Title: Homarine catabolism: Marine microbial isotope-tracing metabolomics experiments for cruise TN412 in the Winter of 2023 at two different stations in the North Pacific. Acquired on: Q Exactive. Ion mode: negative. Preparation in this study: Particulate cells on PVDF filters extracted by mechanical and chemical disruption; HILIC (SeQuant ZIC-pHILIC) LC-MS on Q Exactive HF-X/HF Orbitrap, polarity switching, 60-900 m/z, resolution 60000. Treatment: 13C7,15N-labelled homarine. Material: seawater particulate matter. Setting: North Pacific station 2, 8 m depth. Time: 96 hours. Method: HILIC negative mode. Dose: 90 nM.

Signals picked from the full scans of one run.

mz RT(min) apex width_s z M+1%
96.056 3.01 4.5e5 61 - -
144.056 3.01 3.9e5 35 - -
119.060 3.01 2.1e5 62 - -
188.094 3.01 1.5e5 16 - -
169.051 3.01 1.4e5 4 - -
176.094 3.01 8.9e4 15 - -
141.066 3.01 7.8e4 21 - -
218.105 3.01 7.4e4 30 - -
137.071 3.01 7.1e4 16 - -
83.043 3.01 6.6e4 15 - -
64.018 3.01 6.5e4 16 - -
160.070 3.01 5.3e4 32 - -
192.089 3.01 5.3e4 24 - -
223.074 3.01 5.2e4 91 - -
251.105 3.01 5.1e4 22 - -
99.055 3.01 5.0e4 46 - -
182.047 3.01 4.8e4 9 - -
125.035 3.02 2.3e5 43 - -
114.019 3.02 1.6e5 5 - -
272.019 3.02 5.9e4 22 - -
178.073 3.02 4.9e4 29 - -
91.021 3.04 1.7e5 57 - -
293.176 3.04 5.1e4 40 - -
665.780 3.07 7.2e4 14 - -
152.082 3.10 5.4e4 37 - -
579.811 3.11 6.9e4 30 - -
266.116 3.13 5.5e4 11 - -
122.035 3.14 3.1e5 4 - -
124.990 3.14 1.9e5 10 - -
96.959 3.17 1.3e5 12 - -
99.044 3.17 5.6e4 66 - -
135.038 3.17 5.1e4 15 - -
114.935 3.19 4.8e4 12 - -
122.035 3.22 4.8e5 5 - -
89.013 3.22 2.7e5 66 - -
147.030 3.22 1.1e5 34 - -
131.043 3.22 6.5e4 24 - -
110.071 3.22 5.8e4 57 - -
137.054 3.22 5.7e4 8 - -
66.017 3.22 5.0e4 15 - -
